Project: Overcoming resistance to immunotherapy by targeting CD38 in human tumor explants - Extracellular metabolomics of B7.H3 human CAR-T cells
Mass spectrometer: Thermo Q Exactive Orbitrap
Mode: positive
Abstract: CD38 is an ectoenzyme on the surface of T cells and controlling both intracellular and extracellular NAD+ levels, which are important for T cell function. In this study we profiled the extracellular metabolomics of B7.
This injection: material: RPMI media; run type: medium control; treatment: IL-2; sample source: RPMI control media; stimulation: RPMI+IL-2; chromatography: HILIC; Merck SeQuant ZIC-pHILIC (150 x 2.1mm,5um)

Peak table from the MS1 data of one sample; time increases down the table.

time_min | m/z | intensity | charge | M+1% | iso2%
9.36 | 150.084 | 6.1e5 | - | - | -
9.36 | 75.031 | 5.4e5 | - | - | -
9.36 | 80.050 | 5.2e5 | - | - | -
9.36 | 201.124 | 4.3e5 | - | - | -
9.36 | 91.736 | 3.7e5 | - | - | -
9.37 | 147.096 | 2.0e6 | - | - | -
9.37 | 130.035 | 1.4e6 | - | - | -
9.37 | 313.187 | 1.4e6 | - | - | -
9.37 | 317.095 | 1.1e6 | - | - | -
9.37 | 277.166 | 9.3e5 | - | - | -
9.37 | 269.062 | 8.9e5 | - | - | -
9.37 | 112.076 | 8.6e5 | - | - | -
9.37 | 111.044 | 6.1e5 | - | - | -
9.37 | 85.052 | 6.0e5 | - | - | -
9.37 | 250.155 | 4.2e5 | - | - | -
9.39 | 295.114 | 2.8e6 | - | - | -
9.39 | 172.080 | 2.1e6 | - | - | -
9.39 | 110.060 | 1.4e6 | - | - | -
9.39 | 295.177 | 1.3e6 | - | - | -
9.39 | 194.129 | 1.1e6 | - | - | -
9.39 | 240.134 | 1.0e6 | - | - | -
9.39 | 173.092 | 1.0e6 | - | - | -
9.39 | 279.182 | 9.0e5 | - | - | -
9.39 | 169.986 | 4.6e5 | - | - | -
9.39 | 321.155 | 4.3e5 | - | - | -
9.39 | 301.099 | 3.8e5 | - | - | -
9.39 | 254.150 | 3.1e5 | - | - | -
9.41 | 259.093 | 1.4e6 | - | - | -
9.41 | 290.085 | 1.4e6 | - | - | -
9.41 | 277.103 | 1.0e6 | - | - | -
9.43 | 180.113 | 5.3e5 | - | - | -
9.45 | 261.144 | 9.7e5 | - | - | -
9.45 | 166.098 | 5.3e5 | - | - | -
9.47 | 74.024 | 1.7e6 | - | - | -
9.47 | 134.058 | 1.6e6 | - | - | -
9.47 | 157.061 | 1.0e6 | - | - | -
9.47 | 176.103 | 6.9e5 | - | - | -
9.47 | 287.084 | 5.9e5 | - | - | -
9.47 | 202.180 | 5.4e5 | - | - | -
9.47 | 130.069 | 5.3e5 | - | - | -
9.47 | 267.107 | 5.2e5 | - | - | -
9.47 | 72.081 | 4.6e5 | - | - | -
9.47 | 112.112 | 4.6e5 | - | - | -
9.47 | 70.029 | 4.5e5 | - | - | -
9.47 | 205.082 | 4.1e5 | - | - | -
9.47 | 239.150 | 3.3e5 | - | - | -
9.47 | 252.134 | 3.3e5 | - | - | -
9.47 | 89.071 | 3.1e5 | - | - | -
9.49 | 445.093 | 1.1e6 | - | - | -
9.49 | 298.040 | 4.8e5 | - | - | -
9.49 | 178.086 | 4.1e5 | - | - | -
9.49 | 263.003 | 3.8e5 | - | - | -
9.49 | 99.055 | 3.0e5 | - | - | -
9.51 | 133.066 | 1.1e6 | - | - | -
9.51 | 171.017 | 6.0e5 | - | - | -
9.51 | 264.119 | 4.4e5 | - | - | -
9.51 | 219.996 | 4.2e5 | - | - | -
9.51 | 879.356 | 3.4e5 | - | - | -
9.51 | 476.092 | 3.2e5 | - | - | -
9.51 | 192.999 | 3.2e5 | - | - | -
9.51 | 293.098 | 3.0e5 | - | - | -
9.51 | 220.108 | 3.0e5 | - | - | -
9.53 | 339.166 | 8.4e5 | - | - | -
9.53 | 219.134 | 5.5e5 | - | - | -
9.53 | 199.072 | 4.3e5 | - | - | -
9.53 | 869.872 | 4.1e5 | - | - | -
9.53 | 951.043 | 4.0e5 | - | - | -
9.55 | 177.025 | 1.5e6 | - | - | -
9.55 | 138.055 | 4.6e5 | - | - | -
9.55 | 288.119 | 4.4e5 | - | - | -
9.55 | 233.124 | 3.8e5 | - | - | -
9.57 | 263.087 | 1.8e6 | - | - | -
9.57 | 876.882 | 1.5e6 | 1 | 47 | -
9.57 | 342.140 | 1.3e6 | - | - | -
9.57 | 81.045 | 7.1e5 | - | - | -
9.57 | 189.087 | 5.5e5 | - | - | -
9.57 | 310.132 | 4.1e5 | - | - | -
9.57 | 285.069 | 3.8e5 | - | - | -
9.57 | 128.034 | 3.2e5 | - | - | -
9.57 | 290.269 | 3.0e5 | - | - | -
9.57 | 285.155 | 3.0e5 | - | - | -
9.57 | 196.097 | 2.9e5 | - | - | -
9.58 | 161.129 | 2.9e6 | 1 | 10 | -
9.58 | 868.368 | 1.8e6 | 2 | 99 | -
9.58 | 191.066 | 7.0e5 | - | - | -
9.58 | 181.109 | 6.2e5 | - | - | -
9.58 | 226.119 | 3.8e5 | - | - | -
9.58 | 297.156 | 3.3e5 | - | - | -
9.58 | 245.077 | 3.2e5 | - | - | -
9.60 | 238.119 | 2.0e6 | - | - | -
9.60 | 249.096 | 1.6e6 | - | - | -
9.60 | 273.108 | 6.5e5 | - | - | -
9.60 | 228.111 | 5.1e5 | - | - | -
9.60 | 342.103 | 3.7e5 | - | - | -
9.60 | 87.044 | 3.6e5 | - | - | -
9.60 | 183.077 | 3.3e5 | - | - | -
9.60 | 147.126 | 3.3e5 | - | - | -
9.60 | 155.082 | 3.2e5 | - | - | -
9.60 | 128.954 | 3.0e5 | - | - | -
9.60 | 178.123 | 2.9e5 | - | - | -
